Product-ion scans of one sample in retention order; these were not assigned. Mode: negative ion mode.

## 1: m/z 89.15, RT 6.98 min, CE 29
strong (>30%): 88.70

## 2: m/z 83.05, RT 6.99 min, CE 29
strong (>30%): 82.75
weak (<5%): 81.73

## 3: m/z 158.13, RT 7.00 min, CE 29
strong (>30%): 157.98
weak (<5%): 111.10 111.95 112.87 138.95 141.06

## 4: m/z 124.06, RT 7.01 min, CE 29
strong (>30%): 61.63 79.60 123.91
medium (5-30%): 105.00
weak (<5%): 91.88 92.73 94.87 96.93 103.91 105.89

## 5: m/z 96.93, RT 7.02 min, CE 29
strong (>30%): 96.65
weak (<5%): 52.68

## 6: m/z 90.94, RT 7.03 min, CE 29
strong (>30%): 90.66
weak (<5%): 60.90 71.98 73.02

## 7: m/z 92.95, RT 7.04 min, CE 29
strong (>30%): 92.80
weak (<5%): 60.77 73.88

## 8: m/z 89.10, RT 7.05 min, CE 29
strong (>30%): 88.73
medium (5-30%): 87.95

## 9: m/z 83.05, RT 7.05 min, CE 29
strong (>30%): 82.76
weak (<5%): 81.88

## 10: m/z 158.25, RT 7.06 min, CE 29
strong (>30%): 158.10
weak (<5%): 111.14 111.83 112.93 113.93 140.12

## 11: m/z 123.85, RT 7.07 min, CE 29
strong (>30%): 61.63 79.56 123.85
medium (5-30%): 104.91
weak (<5%): 59.89 92.00 103.88 105.88

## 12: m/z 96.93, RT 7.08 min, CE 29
strong (>30%): 96.74
weak (<5%): 52.85

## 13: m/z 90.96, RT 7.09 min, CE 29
strong (>30%): 90.90
medium (5-30%): 90.01

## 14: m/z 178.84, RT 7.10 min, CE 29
strong (>30%): 134.83
medium (5-30%): 160.96
weak (<5%): 118.95 142.78 158.89

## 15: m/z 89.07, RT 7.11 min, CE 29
strong (>30%): 88.71
medium (5-30%): 87.69

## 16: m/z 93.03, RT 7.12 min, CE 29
strong (>30%): 92.83
weak (<5%): 60.96

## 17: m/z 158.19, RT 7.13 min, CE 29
strong (>30%): 158.06
weak (<5%): 111.03 111.90 112.84 114.95 139.03 139.85

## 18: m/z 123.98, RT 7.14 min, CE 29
strong (>30%): 61.68 79.77 123.90
medium (5-30%): 79.13 104.93
weak (<5%): 59.54 91.85 92.61 96.85

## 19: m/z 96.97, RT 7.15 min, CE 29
strong (>30%): 96.75
weak (<5%): 52.74

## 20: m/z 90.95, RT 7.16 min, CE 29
strong (>30%): 90.68
weak (<5%): 59.95 72.99 75.93

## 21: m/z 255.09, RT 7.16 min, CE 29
strong (>30%): 237.39 255.29
medium (5-30%): 208.99 211.03 226.46 235.18 236.01 236.78 238.19 242.79

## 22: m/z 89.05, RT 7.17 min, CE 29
strong (>30%): 88.66
medium (5-30%): 87.68

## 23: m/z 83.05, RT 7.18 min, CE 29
strong (>30%): 82.74

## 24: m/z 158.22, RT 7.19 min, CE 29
strong (>30%): 158.00
weak (<5%): 96.90 112.83 138.95 140.85

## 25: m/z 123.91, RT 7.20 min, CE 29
strong (>30%): 61.68 79.56 123.75
medium (5-30%): 105.07
weak (<5%): 103.85 105.86

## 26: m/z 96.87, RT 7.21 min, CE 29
strong (>30%): 96.73
weak (<5%): 52.73

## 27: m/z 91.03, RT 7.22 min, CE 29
strong (>30%): 90.72
weak (<5%): 59.92 70.90 71.94 88.93

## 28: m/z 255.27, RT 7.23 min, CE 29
strong (>30%): 230.94 255.27
medium (5-30%): 209.69 219.39 231.93 237.28 238.20 240.75 245.18 246.26

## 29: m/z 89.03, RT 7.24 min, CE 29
strong (>30%): 88.65
medium (5-30%): 87.70

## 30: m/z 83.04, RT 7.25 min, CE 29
strong (>30%): 82.64

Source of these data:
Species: Nicotiana tabacum
Sample: method: LC-MS negative ion mode, Thermo LTQ; material: leaf; strain: White Burley
Dataset: M-CMV infected Nicotiana tabacum
Repository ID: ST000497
